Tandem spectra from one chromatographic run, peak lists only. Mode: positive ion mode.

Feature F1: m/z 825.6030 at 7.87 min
over 20%: 471.344, 472.349 | 5 to 20%: 321.274, 376.318, 377.267, 470.337 | up to 5%: 213.090, 377.324, 378.269, 469.329, 473.351

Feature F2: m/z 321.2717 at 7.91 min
over 20%: 81.068, 91.053, 93.069, 95.084, 105.068, 107.084, 109.100, 113.058, 119.084, 121.100, 131.084, 133.100, 145.100 | 5 to 20%: 79.052, 87.043, 92.054, 94.072, 95.048, 96.088, 97.064, 106.072, 110.103, 117.069, 123.078, 123.113, 135.115, 147.116, 149.132, 159.119, 161.132, 173.132 | up to 5%: 109.063, 115.054, 135.077, 137.096, 149.098

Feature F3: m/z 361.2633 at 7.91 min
over 20%: 91.055, 95.077, 96.087, 98.973, 99.978, 107.082, 116.986, 119.082, 134.995, 155.060, 161.139, 175.046, 176.049, 189.123, 199.124, 208.062 | 5 to 20%: 186.124, 296.194

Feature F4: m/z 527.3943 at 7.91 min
over 20%: 98.975, 189.122, 198.127, 358.263, 377.236 | 5 to 20%: 109.100, 116.985, 134.996, 321.280, 335.226, 358.764, 378.238 | up to 5%: 95.081, 97.102, 121.101, 123.120, 135.116, 149.133, 151.146, 175.045, 180.117, 190.124, 199.129, 207.132, 210.136, 232.061, 336.231, 359.226, 359.261

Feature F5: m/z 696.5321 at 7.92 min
over 20%: 198.127, 358.263, 358.764, 361.270 | 5 to 20%: 189.121, 359.266, 362.274, 377.236

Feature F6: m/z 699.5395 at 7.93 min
over 20%: 361.271, 362.274 | 5 to 20%: 189.121, 198.127, 358.263, 358.764 | up to 5%: 359.266, 363.277, 377.236

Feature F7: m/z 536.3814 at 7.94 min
over 20%: 98.973, 189.122, 198.126, 321.278, 377.236, 393.203 | 5 to 20%: 93.069, 95.082, 97.099, 102.969, 116.986, 149.015, 167.032, 171.034, 175.148, 181.048, 183.032, 184.072, 191.022, 209.032, 211.033, 213.037, 241.039, 255.047, 263.235, 283.088, 303.272, 322.280, 335.229, 336.225, 358.263, 358.767, 366.253, 378.233, 395.216, 397.198

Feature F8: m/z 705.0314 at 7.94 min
over 20%: 189.122, 198.128, 358.264, 358.763, 361.269, 363.280, 367.281, 377.237, 393.209, 395.213 | 5 to 20%: 98.974, 109.099, 121.102, 135.116, 263.239, 321.278, 335.191, 359.268, 360.261, 362.272, 366.257, 368.283, 378.237, 394.208, 397.209, 703.409 | up to 5%: 95.085, 297.101, 303.273, 311.118, 353.165, 359.765, 364.277, 365.137, 378.202, 703.463

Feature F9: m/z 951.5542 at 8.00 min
over 20%: 335.258, 336.263, 529.389, 569.418 | 5 to 20%: 107.082, 121.101, 123.119, 133.099, 135.114, 145.098, 159.118, 165.125, 173.044, 173.126, 195.105, 217.157, 229.140, 261.223, 262.232, 269.169, 275.199, 297.185, 309.201, 333.251, 337.266, 369.231, 413.215, 453.253, 489.361, 529.270, 530.390, 571.433, 609.453, 610.435, 673.417, 674.440

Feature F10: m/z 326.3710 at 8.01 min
over 20%: 148.127, 184.206, 186.186, 186.221, 215.035

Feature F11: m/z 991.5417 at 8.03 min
over 20%: 235.128, 336.283, 353.219, 463.309, 485.374, 532.278, 622.034, 681.346, 713.322

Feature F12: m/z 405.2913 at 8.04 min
over 20%: 151.074 | 5 to 20%: 152.078, 191.106 | up to 5%: 95.084, 123.079, 150.065, 177.090, 205.123

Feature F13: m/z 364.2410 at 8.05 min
over 20%: 136.038 | 5 to 20%: 91.056, 108.044, 110.055, 123.119, 154.047, 346.233 | up to 5%: 96.086, 109.109, 111.066, 143.005, 145.097, 148.121, 155.038, 175.149, 211.203, 262.135, 339.235

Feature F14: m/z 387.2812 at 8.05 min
over 20%: 151.077, 191.106 | 5 to 20%: 95.082, 98.976, 119.079, 147.116, 159.088, 173.092, 175.107, 176.081, 177.061, 177.088, 205.123, 206.127, 224.066, 279.095, 297.108, 299.068, 317.185, 324.323, 329.204, 385.286

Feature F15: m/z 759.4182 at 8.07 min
over 20%: 184.072, 275.202, 307.227, 349.239, 481.216, 519.297 | 5 to 20%: 97.028, 104.079, 121.065, 121.104, 135.079, 137.132, 151.072, 155.003, 185.076, 203.176, 215.180, 229.153, 243.085, 247.171, 255.113, 257.195, 275.166, 314.272, 317.184, 335.173, 335.245, 336.245, 357.271, 377.271, 492.377, 519.258, 520.290, 581.412, 582.428, 661.384

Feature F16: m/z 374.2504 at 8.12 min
over 20%: 131.000, 319.194, 337.204 | 5 to 20%: 149.010, 167.023, 320.197, 338.208 | up to 5%: 81.068, 91.053, 107.085, 108.086, 109.102, 116.985, 121.061, 121.099, 123.113, 133.101, 145.101, 159.113, 197.117, 264.242, 271.127, 287.126, 321.203, 337.270, 339.209, 355.218, 356.215, 360.226

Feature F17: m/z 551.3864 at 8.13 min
over 20%: 149.011, 197.120, 319.195, 337.205, 338.206 | 5 to 20%: 95.084, 131.001, 167.021, 206.123, 223.045, 263.235, 320.196, 337.276, 374.259, 393.226 | up to 5%: 109.100, 121.100, 123.110, 135.116, 137.132, 139.115, 147.118, 161.128, 163.146, 173.027, 175.152, 203.183, 205.035, 243.142, 245.025, 321.196, 335.164, 339.218, 341.198, 355.216, 374.752

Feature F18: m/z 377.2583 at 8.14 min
over 20%: 105.069, 130.999, 149.014, 167.023, 319.192, 320.200, 337.202, 338.207 | 5 to 20%: 95.086, 107.082, 109.097, 119.079, 121.063, 122.060, 134.099, 136.041, 147.114, 152.997, 168.023, 177.157, 189.029, 191.007, 195.922, 217.005, 263.235, 321.206, 327.183, 339.212, 375.242

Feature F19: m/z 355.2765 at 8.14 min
over 20%: 95.083, 105.069, 107.083, 109.100, 119.085, 121.100, 123.114, 133.100, 135.115, 147.116, 161.131, 175.146, 245.226, 263.236 | 5 to 20%: 81.067, 91.053, 93.068, 96.087, 97.060, 97.101, 122.105, 131.085, 137.131, 148.118, 149.134, 151.109, 151.151, 163.148, 189.160, 190.167, 191.182, 203.178, 207.177, 246.235, 264.243, 337.274

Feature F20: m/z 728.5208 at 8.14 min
over 20%: 377.266 | 5 to 20%: 337.206, 338.209, 374.258, 374.761, 375.253, 378.273 | up to 5%: 149.010, 197.120, 243.143, 263.235, 319.191, 337.272, 376.252, 393.234

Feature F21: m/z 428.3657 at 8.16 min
over 20%: 311.295, 337.204, 428.371 | 5 to 20%: 85.028, 127.040, 135.117, 139.071, 144.099, 165.091, 177.092, 187.115, 191.110, 197.116, 199.029, 205.043, 205.121, 312.291, 319.198, 329.241, 338.211, 349.208, 358.243, 369.296

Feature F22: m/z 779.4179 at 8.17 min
over 20%: 207.140, 519.402, 520.407 | 5 to 20%: 97.062, 99.113, 133.106, 147.116, 171.114, 184.071, 189.117, 213.174, 217.162, 239.239, 246.158, 281.173, 307.223, 309.129, 313.272, 319.213, 337.199, 349.200, 367.165, 375.250, 403.270, 422.282, 425.248, 443.181, 519.346

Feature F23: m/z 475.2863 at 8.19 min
over 20%: 251.047, 307.109, 363.172 | 5 to 20%: 252.050, 308.111, 317.176, 364.171, 419.232 | up to 5%: 109.097, 147.119, 165.086, 178.045, 229.012, 250.972, 261.215, 273.131, 275.164, 309.109, 325.139, 335.195, 337.200, 360.213, 365.178

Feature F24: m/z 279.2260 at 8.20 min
over 20%: 81.069, 95.084, 107.084, 109.100, 123.115, 131.083, 147.115 | 5 to 20%: 77.038, 79.054, 82.071, 91.051, 93.065, 96.089, 105.069, 110.101, 117.066, 119.084, 121.100, 124.119, 133.098, 135.113, 145.097, 149.021, 149.131, 159.116, 161.126, 165.126, 173.129, 187.149, 195.134, 243.208 | up to 5%: 95.062, 137.131, 151.145, 177.130, 209.153

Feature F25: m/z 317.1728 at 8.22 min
over 20%: 93.069, 95.085, 97.967, 98.974, 109.067, 110.973, 123.010, 128.986, 133.017, 145.102, 146.997, 147.076, 155.033, 159.079, 161.012, 169.049, 185.137, 187.031, 187.077, 187.112, 188.117, 199.060, 219.876, 227.097, 231.088, 245.103, 251.110, 255.090, 259.111, 261.121, 273.115, 277.104, 279.130, 287.115, 297.142, 305.141

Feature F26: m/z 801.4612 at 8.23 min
over 20%: 333.201, 491.262, 492.265, 551.283 | 5 to 20%: 307.233, 335.258, 471.349, 493.270, 519.280, 523.251, 552.289, 623.438, 639.437, 798.432, 799.476 | up to 5%: 95.082, 121.100, 135.115, 183.106, 193.101, 205.190, 209.076, 243.087, 305.169, 317.179, 339.294, 361.199, 472.354, 483.385, 491.170, 520.267, 520.303, 524.254, 551.228, 663.376, 704.419

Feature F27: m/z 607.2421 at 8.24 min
over 20%: 519.235, 547.234, 548.240, 579.257, 580.266 | 5 to 20%: 135.118, 137.976, 140.078, 255.072, 295.161, 330.125, 331.151, 331.219, 332.154, 333.155, 337.155, 339.281, 445.196, 446.215, 447.217, 448.223, 460.175, 473.195, 474.041, 474.206, 475.211, 476.212, 491.230, 501.323, 503.224, 506.225, 520.241, 521.261, 532.212, 579.198, 581.264

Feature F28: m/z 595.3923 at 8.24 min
over 20%: 317.178, 335.190 | 5 to 20%: 318.183, 336.193 | up to 5%: 312.327, 319.176, 358.206

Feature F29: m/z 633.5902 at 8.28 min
over 20%: 95.083, 97.097, 109.100, 111.115, 123.115, 137.131, 263.274, 281.285, 299.294, 317.179, 335.195 | 5 to 20%: 81.053, 81.069, 110.103, 125.132, 151.147, 165.168, 207.209, 209.086, 221.229, 225.228, 227.241, 264.276, 282.286, 300.300, 318.185, 336.193, 336.283 | up to 5%: 93.070, 121.101, 124.119, 193.193, 221.154, 285.146, 335.147, 356.783

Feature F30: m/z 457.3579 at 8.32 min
over 20%: 189.162, 191.179, 203.178 | 5 to 20%: 95.081, 107.084, 109.097, 119.085, 135.116, 137.132, 147.117, 149.126, 161.135, 163.147, 165.090, 167.106, 177.161, 190.164, 192.182, 204.184, 205.191, 215.179, 231.211, 249.182, 353.213 | up to 5%: 81.071, 133.095, 159.112, 175.110, 176.144, 178.170, 179.104, 207.174, 209.085, 229.193, 393.350, 436.277

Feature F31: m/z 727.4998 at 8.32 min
over 20%: 375.251 | 5 to 20%: 374.302, 376.251 | up to 5%: 375.190, 377.260, 409.207, 411.198, 725.447

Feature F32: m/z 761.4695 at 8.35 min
over 20%: 184.072, 269.177, 275.204, 307.226, 403.280, 501.360 | 5 to 20%: 95.087, 97.064, 105.072, 107.081, 121.099, 129.047, 133.099, 137.090, 149.097, 149.130, 173.097, 173.135, 177.125, 185.070, 191.144, 215.172, 229.189, 233.188, 235.171, 257.191, 308.197, 308.233, 404.285, 407.288, 413.217, 453.247, 502.354, 541.389, 581.413, 582.429

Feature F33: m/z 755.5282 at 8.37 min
over 20%: 374.303, 375.252, 376.254, 403.283 | 5 to 20%: 184.071, 375.311, 401.265, 404.284 | up to 5%: 153.042, 376.311, 377.249, 399.251, 402.268, 405.275

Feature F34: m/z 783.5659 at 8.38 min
over 20%: 403.282, 404.285 | 5 to 20%: 184.074, 401.267 | up to 5%: 343.260, 374.303, 402.269, 405.290, 433.255

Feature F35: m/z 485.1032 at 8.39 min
over 20%: 137.056, 139.997, 166.051, 196.060, 207.028, 211.033, 223.065, 224.063, 225.043, 225.059, 226.047, 227.041, 283.042, 285.012, 299.057, 300.067, 301.055, 302.069, 303.051, 349.205, 356.332, 357.061, 482.370 | 5 to 20%: 84.956, 140.983, 181.090, 222.933

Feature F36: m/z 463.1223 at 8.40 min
over 20%: 223.063, 225.043, 299.062, 300.062 | 5 to 20%: 167.055, 207.032, 224.065, 226.043, 227.038, 281.051, 282.051, 283.030, 285.009, 301.061, 355.071 | up to 5%: 149.045, 208.032, 266.999, 284.033, 286.010, 287.008, 297.084, 359.029

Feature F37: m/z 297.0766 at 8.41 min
over 20%: 225.043, 265.018, 266.999, 267.999, 281.053, 283.030, 284.028 | 5 to 20%: 107.084, 203.105, 207.029, 223.028, 226.037, 227.026, 228.999, 248.989, 266.014, 268.995, 282.049, 282.981, 285.027 | up to 5%: 109.101, 117.072, 126.966, 191.000, 192.995, 213.012, 228.018, 264.945

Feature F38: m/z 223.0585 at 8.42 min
over 20%: 169.036, 191.004, 192.003, 207.031, 209.012, 210.008 | 5 to 20%: 92.056, 98.975, 118.996, 133.011, 135.028, 151.020, 170.992, 171.014, 187.015, 189.017, 190.022, 193.005, 196.967, 202.896, 208.026, 211.000, 214.980

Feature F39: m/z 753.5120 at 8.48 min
over 20%: 375.250, 376.255, 401.266, 402.270 | 5 to 20%: 403.278 | up to 5%: 125.017, 184.073, 374.303, 375.152, 377.257, 399.202

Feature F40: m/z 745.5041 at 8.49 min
over 20%: 375.251, 376.256, 393.261 | 5 to 20%: 394.266 | up to 5%: 125.021, 395.272, 581.429

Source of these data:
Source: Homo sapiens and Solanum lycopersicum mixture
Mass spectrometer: maXis
Study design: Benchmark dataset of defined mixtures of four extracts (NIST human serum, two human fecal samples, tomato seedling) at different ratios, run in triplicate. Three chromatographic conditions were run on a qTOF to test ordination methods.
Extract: 70/30 methanol/water, SPE Oasis HLB
Serum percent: 0
Material: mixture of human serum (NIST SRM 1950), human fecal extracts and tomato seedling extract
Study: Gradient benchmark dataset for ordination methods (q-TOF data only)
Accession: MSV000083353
